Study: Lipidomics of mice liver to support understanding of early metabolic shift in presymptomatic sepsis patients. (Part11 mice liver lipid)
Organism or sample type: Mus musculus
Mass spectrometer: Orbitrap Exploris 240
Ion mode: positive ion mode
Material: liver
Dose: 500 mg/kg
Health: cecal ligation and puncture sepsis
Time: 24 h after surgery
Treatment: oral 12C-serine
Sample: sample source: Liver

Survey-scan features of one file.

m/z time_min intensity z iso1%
753.112 13.32 3.7e5 - -
769.678 13.32 3.7e5 - -
857.753 13.32 3.3e5 - -
743.330 13.32 3.2e5 - -
801.923 13.32 3.1e5 - -
1082.302 13.32 2.8e5 - -
826.735 13.32 2.8e5 - -
850.500 13.32 2.6e5 - -
777.575 13.33 1.1e6 - -
769.346 13.33 7.8e5 - -
782.131 13.33 5.9e5 - -
795.256 13.33 5.6e5 3 84
704.619 13.33 5.5e5 1 44
848.621 13.33 5.5e5 - -
780.684 13.33 5.3e5 - -
1198.385 13.33 5.3e5 - -
779.242 13.33 5.2e5 - -
813.974 13.33 5.0e5 - -
962.516 13.33 4.7e5 - -
950.703 13.33 4.6e5 - -
785.916 13.33 4.5e5 - -
777.351 13.33 4.3e5 - -
809.707 13.33 4.3e5 - -
787.025 13.33 4.2e5 - -
835.617 13.33 4.0e5 - -
777.238 13.33 4.0e5 - -
774.127 13.33 3.7e5 - -
951.109 13.33 3.6e5 - -
863.257 13.33 3.5e5 - -
816.042 13.33 3.5e5 3 91
861.512 13.33 3.5e5 - -
830.362 13.33 3.4e5 - -
805.148 13.33 3.3e5 - -
919.675 13.33 3.3e5 - -
962.715 13.33 3.3e5 - -
939.099 13.33 3.2e5 - -
809.817 13.33 3.1e5 - -
782.023 13.33 3.1e5 3 159
828.486 13.33 2.7e5 - -
605.585 13.34 6.2e5 - -
774.015 13.34 6.0e5 - -
1212.897 13.34 5.2e5 - -
974.126 13.34 5.0e5 - -
691.528 13.34 5.0e5 1 61
745.107 13.34 4.6e5 - -
626.514 13.34 4.4e5 - -
686.573 13.34 4.3e5 - -
764.341 13.34 4.0e5 - -
756.226 13.34 3.7e5 - -
812.931 13.34 3.5e5 3 89
799.922 13.34 3.5e5 - -
803.259 13.34 2.9e5 - -
1213.148 13.34 2.8e5 - -
761.063 13.34 2.8e5 - -
793.360 13.34 2.4e5 - -
565.567 13.35 9.1e5 1 43
638.656 13.35 8.1e5 1 46
804.929 13.35 8.0e5 - -
817.604 13.35 6.9e5 - -
780.576 13.35 5.6e5 - -
820.938 13.35 5.2e5 - -
780.466 13.35 5.0e5 - -
791.586 13.35 4.8e5 3 93
762.561 13.35 4.7e5 - -
985.731 13.35 4.6e5 - -
767.677 13.35 4.3e5 - -
775.572 13.35 4.2e5 - -
717.540 13.35 4.0e5 1 72
756.115 13.35 3.6e5 - -
775.689 13.35 3.4e5 - -
807.929 13.35 3.3e5 - -
985.531 13.35 3.2e5 - -
707.499 13.35 3.0e5 - -
603.496 13.36 6.7e5 1 38
568.566 13.36 6.2e5 - -
746.555 13.36 4.6e5 - -
1227.406 13.36 3.7e5 2 80
598.541 13.36 3.6e5 - -
816.156 13.36 3.4e5 - -
814.774 13.36 3.4e5 - -
864.640 13.36 3.0e5 - -
802.632 13.38 1.2e6 1 49
748.621 13.38 6.9e5 1 41
973.721 13.38 3.8e5 - -
817.480 13.38 3.7e5 - -
798.257 13.38 3.5e5 - -
985.932 13.38 3.2e5 - -
749.555 13.38 3.1e5 - -
985.331 13.38 3.0e5 - -
799.806 13.38 2.9e5 - -
648.556 13.38 2.7e5 - -
824.447 13.38 2.6e5 - -
1227.154 13.38 2.3e5 2 130
350.892 13.38 2.0e5 - -
846.503 13.38 1.9e5 - -
840.650 13.39 7.8e5 1 44
997.542 13.39 4.1e5 - -
997.341 13.39 3.7e5 - -
1008.547 13.39 3.6e5 - -
833.615 13.39 3.4e5 3 87
